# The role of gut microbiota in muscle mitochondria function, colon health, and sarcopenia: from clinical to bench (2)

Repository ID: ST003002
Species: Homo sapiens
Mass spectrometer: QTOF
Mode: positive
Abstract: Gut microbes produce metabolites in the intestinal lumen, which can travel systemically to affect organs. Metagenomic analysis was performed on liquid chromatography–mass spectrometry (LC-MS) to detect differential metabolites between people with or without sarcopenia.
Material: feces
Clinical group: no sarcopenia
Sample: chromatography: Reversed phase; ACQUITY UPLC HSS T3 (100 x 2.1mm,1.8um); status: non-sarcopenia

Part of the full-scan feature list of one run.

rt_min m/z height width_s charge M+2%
7.88 240.988 3.7e2 16 - -
7.88 309.204 6.0e2 20 - -
7.88 229.141 3.3e2 14 - -
7.89 142.976 9.0e2 60 - -
7.91 338.967 6.4e2 59 - -
7.91 157.974 5.7e2 45 - -
7.95 349.199 3.1e2 8 - -
7.96 453.166 9.0e2 3 - -
7.96 119.085 7.3e2 4 - -
7.96 851.395 5.5e2 2 - -
7.96 570.915 3.0e2 4 - -
7.97 124.024 7.3e2 60 - -
7.97 599.408 6.3e2 5 - -
7.98 321.240 9.3e2 19 - -
7.98 82.998 3.0e2 4 - -
7.99 440.276 7.7e2 3 - -
8.00 244.226 3.3e2 2 - -
8.02 80.948 3.6e2 19 - -
8.06 207.159 3.4e2 4 - -
8.08 281.247 1.1e3 20 - -
8.08 311.221 4.5e2 20 - -
8.08 346.258 4.0e2 20 - -
8.08 432.238 8.1e2 2 - -
8.08 119.086 7.2e2 3 - -
8.08 300.290 5.6e2 4 - -
8.11 804.565 5.8e2 3 2 -
8.11 215.179 4.0e2 2 - -
8.12 823.542 1.1e3 4 1 -
8.12 459.344 7.6e2 3 - -
8.12 749.569 7.1e2 3 - -
8.12 767.579 6.3e2 3 - -
8.12 195.137 4.8e2 3 - -
8.12 945.453 4.3e2 2 - -
8.12 81.070 3.4e2 6 - -
8.13 560.367 5.6e2 3 - -
8.13 815.553 3.7e2 2 - -
8.13 175.149 2.9e2 3 - -
8.13 929.478 5.5e2 3 - -
8.14 462.258 9.7e2 3 - -
8.14 865.530 6.0e2 4 - -
8.16 353.269 4.7e2 2 - -
8.16 95.086 3.2e2 4 - -
8.18 269.211 4.1e2 24 - -
8.18 328.248 3.8e2 26 - -
8.19 158.997 3.7e2 10 - -
8.19 701.370 3.1e2 3 - -
8.21 346.258 4.0e2 23 - -
8.22 262.982 6.6e2 9 - -
8.22 351.214 5.0e2 60 - -
8.22 309.205 3.9e2 20 - -
8.23 338.968 5.2e2 9 - -
8.23 80.948 3.0e2 8 - -
8.23 158.964 2.4e2 3 - -
8.23 138.031 4.2e2 2 - -
8.23 251.201 3.7e2 26 - -
8.23 89.060 3.2e2 5 - -
8.24 291.193 4.6e2 32 - -
8.25 321.240 7.0e2 11 - -
8.25 107.967 5.2e2 11 - -
8.25 418.292 4.4e2 2 - -
8.26 378.300 6.0e2 3 - -
8.26 470.326 5.9e2 9 - -
8.27 393.261 5.5e2 6 - -
8.27 353.268 3.5e2 2 - -
8.28 293.211 4.8e2 30 - -
8.29 333.203 6.7e2 37 - -
8.29 311.221 5.0e2 39 - -
8.30 415.281 4.5e2 2 - -
8.30 500.260 4.1e2 2 - -
8.30 95.086 2.7e2 7 - -
8.32 440.337 7.2e2 3 1 -
8.32 286.311 3.6e2 4 - -
8.33 852.624 4.3e2 2 - -
8.33 81.070 3.1e2 4 - -
8.34 537.302 4.7e2 2 - -
8.37 482.315 2.6e2 3 - -
8.37 314.269 9.5e2 43 - -
8.40 332.279 4.7e2 61 - -
8.40 595.253 3.6e2 2 - -
8.41 597.268 4.9e2 3 - -
8.42 437.193 3.7e2 2 - -
8.42 289.141 4.0e2 3 - -
8.43 335.218 5.2e2 104 - -
8.44 298.246 3.9e2 29 - -
8.47 338.967 4.2e2 19 - -
8.48 158.997 3.6e2 14 - -
8.49 468.368 1.1e3 3 - -
8.49 262.981 7.2e2 45 - -
8.49 400.378 6.5e2 5 - -
8.51 240.987 3.3e2 11 - -
8.52 415.211 9.1e2 4 - -
8.53 142.976 6.7e2 38 - -
8.53 89.060 3.8e2 21 - -
8.53 82.998 3.5e2 6 - -
8.54 163.133 6.6e2 100 - -
8.54 207.159 3.0e2 18 - -
8.56 124.024 7.4e2 70 - -
8.57 157.974 6.6e2 80 - -
8.57 541.280 4.5e2 5 - -
8.59 101.950 1.0e3 54 - -
8.59 186.119 3.1e2 5 - -
8.60 228.129 6.5e2 125 - -
8.62 158.964 2.7e2 7 - -
8.64 445.331 4.3e2 2 - -
8.69 366.337 4.5e2 5 - -
8.74 69.995 4.4e2 4 - -
8.76 298.246 3.8e2 11 - -
8.77 104.107 6.1e2 5 - -
8.77 443.351 3.5e2 19 - -
8.77 425.342 2.7e2 7 - -
8.79 599.408 6.3e2 6 - -
8.79 280.235 2.2e2 4 - -
8.80 130.159 4.2e2 58 - -
8.81 501.355 4.7e2 14 - -
8.81 600.414 4.1e2 8 - -
8.82 332.331 4.4e2 4 - -
8.82 338.968 3.6e2 11 - -
8.83 291.194 2.4e2 4 - -
8.86 529.889 5.9e2 140 - -
8.86 207.159 2.9e2 4 - -
8.89 409.256 7.3e2 4 - -
8.91 280.235 2.9e2 4 - -
8.94 337.235 1.0e3 57 - -
8.96 207.159 3.2e2 4 - -
8.98 480.308 5.4e2 3 - -
8.99 367.284 5.0e2 7 - -
9.01 389.266 4.3e2 6 - -
9.02 570.915 3.2e2 12 - -
9.03 496.362 5.3e2 2 - -
9.04 457.277 6.2e2 11 - -
9.08 522.355 5.0e2 4 - -
9.08 599.408 2.9e2 3 - -
9.11 452.321 5.7e2 15 - -
9.11 80.948 4.4e2 65 - -
9.13 317.208 3.9e2 3 - -
9.14 277.215 3.3e2 3 - -
9.15 205.143 9.5e2 101 - -
9.17 482.404 3.0e2 6 - -
9.19 104.993 1.1e3 86 - -
9.20 289.253 8.5e2 3 - -
9.20 425.341 3.2e2 6 - -
9.21 271.242 9.5e2 4 - -
9.22 351.251 6.7e2 4 - -
9.22 402.393 3.6e2 3 - -
9.24 320.228 3.1e2 35 - -
9.25 317.208 7.3e2 3 - -
9.25 293.210 3.6e2 5 - -
9.26 343.222 6.9e2 3 - -
9.26 443.351 5.2e2 6 - -
9.26 277.216 4.4e2 2 - -
9.26 229.140 4.0e2 86 - -
9.26 501.354 8.6e2 5 - -
9.26 526.430 2.5e2 2 - -
9.28 452.369 4.4e2 2 - -
9.29 322.274 8.2e2 3 - -
9.33 452.321 3.9e2 9 - -
9.34 277.215 4.0e2 5 - -
9.34 570.916 3.2e2 3 - -
9.36 532.337 7.3e2 5 - -
9.36 395.276 3.3e2 4 - -
9.36 368.352 3.7e2 5 - -
9.44 398.327 4.2e2 4 - -
9.45 411.321 9.2e2 4 - -
9.45 289.252 5.5e2 2 - -
9.45 158.964 3.9e2 98 - -
9.46 307.263 4.5e2 2 - -
9.46 89.060 3.3e2 5 - -
9.47 223.169 5.9e2 5 - -
9.48 101.071 2.8e2 5 - -
9.53 321.239 3.5e2 14 - -
9.54 186.118 2.8e2 4 - -
9.56 515.319 3.4e2 2 - -
9.57 301.141 9.7e2 5 - -
9.57 80.948 4.7e2 56 - -
9.58 149.023 9.7e2 5 - -
9.58 385.346 2.8e2 7 - -
9.59 279.159 7.3e2 5 - -
9.63 369.263 3.0e2 2 - -
9.63 351.214 2.9e2 11 - -
9.66 94.041 4.8e2 85 - -
9.68 570.458 2.4e2 3 - -
9.69 618.426 3.2e2 2 - -
9.75 428.373 5.5e2 7 - -
9.75 526.428 3.0e2 7 - -
9.77 305.245 2.9e2 11 - -
9.78 107.967 8.7e2 106 - -
9.78 207.159 3.3e2 31 - -
9.79 351.214 2.9e2 5 - -
9.80 281.247 3.0e2 2 - -
9.81 570.916 3.2e2 5 - -
9.83 645.501 6.2e2 4 - -
9.83 346.241 3.6e2 4 - -
9.84 429.319 7.1e2 3 - -
9.84 265.253 4.4e2 3 - -
9.85 323.255 8.3e2 3 - -
9.85 352.245 4.6e2 2 - -
9.88 553.280 5.9e2 3 - -
9.90 349.273 8.9e2 4 - -
9.90 140.002 2.9e2 2 - -
9.93 346.271 9.0e2 3 - -
